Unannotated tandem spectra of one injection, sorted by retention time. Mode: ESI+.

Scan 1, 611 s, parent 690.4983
129.9877 30
147.0658 29
188.9662 28
231.0843 29
239.2415 36
277.9596 28
287.0068 31
549.4830 32
581.1686 38
626.5977 30
680.2090 35
686.4326 59
687.4442 100
688.4357 49

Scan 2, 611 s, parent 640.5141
104.9867 54
113.1262 58
119.0567 51
132.9886 52
133.0977 100
151.1427 58
309.3210 57
310.3120 96
395.0446 53
446.7134 53
457.0914 60
533.0690 54
559.5034 79
593.6077 53

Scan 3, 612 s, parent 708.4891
225.0582 16
226.0514 18
355.0769 16
439.2033 26
440.2175 19
495.2664 100
496.2721 34
551.3322 82
552.3313 82
607.3919 91
608.3948 39
609.4001 18
663.4556 73
664.4565 55

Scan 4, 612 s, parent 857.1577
137.0018 46
222.0123 38
297.0788 44
357.0830 52
375.0861 47
541.1214 39
627.3788 40
705.0668 39
707.1710 100
708.1829 80
708.2968 40
711.1861 38
779.5961 39
831.6412 39

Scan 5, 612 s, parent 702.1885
223.0640 52
267.0024 13
281.0511 30
285.0111 31
299.0632 34
300.0629 13
341.0204 26
355.0719 100
356.0731 46
357.0674 27
359.0297 35
371.1029 29
429.0880 24
430.0877 14

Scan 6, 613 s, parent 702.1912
149.0440 13
223.0652 40
225.0467 16
267.0011 23
281.0522 34
285.0109 25
299.0638 45
341.0193 26
355.0722 100
356.0722 34
357.0697 23
359.0296 27
371.1025 25
429.0904 29

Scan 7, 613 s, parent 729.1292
211.0172 16
285.0384 56
286.0371 14
359.0593 19
467.1033 100
468.1058 42
469.0995 38
541.1229 81
542.1217 40
543.1216 38
544.1189 12
615.1326 13
685.4387 15
686.4325 16

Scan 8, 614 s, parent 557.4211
156.9474 91
184.8841 81
203.0626 70
204.1550 73
281.0010 78
286.2725 70
360.8430 87
435.0302 69
443.8468 70
515.0101 78
519.2558 100
555.1655 85
555.2686 69
555.4373 82

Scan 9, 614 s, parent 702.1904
207.0328 18
223.0657 57
267.0006 26
281.0523 28
299.0647 28
341.0189 26
355.0712 100
356.0715 31
357.0687 22
359.0282 31
360.0295 19
371.1032 23
429.0873 32
430.0892 20

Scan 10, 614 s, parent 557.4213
157.9083 76
263.8960 58
266.8926 58
267.8909 74
305.9220 56
325.8066 62
406.3655 56
419.8625 100
446.3397 58
474.3598 58
476.8622 56
515.3451 60
520.2596 64
529.5993 67

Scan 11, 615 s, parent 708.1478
283.0500 12
356.0716 17
358.0716 12
439.2080 11
495.2670 67
496.2633 26
551.3318 63
552.3336 44
607.3909 98
608.3989 46
609.3884 10
663.4583 100
664.4592 48
665.4658 13

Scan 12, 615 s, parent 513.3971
55.0712 39
104.9939 70
153.1102 34
182.8901 40
184.8900 100
187.0089 44
247.1496 35
257.0540 39
265.9874 35
328.1841 39
351.1380 36
362.2924 40
430.3080 41
468.0066 52

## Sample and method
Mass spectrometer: impact
Extract: aerosol headspace collection
Method: injection 10 uL
Material: sea spray aerosol
Title: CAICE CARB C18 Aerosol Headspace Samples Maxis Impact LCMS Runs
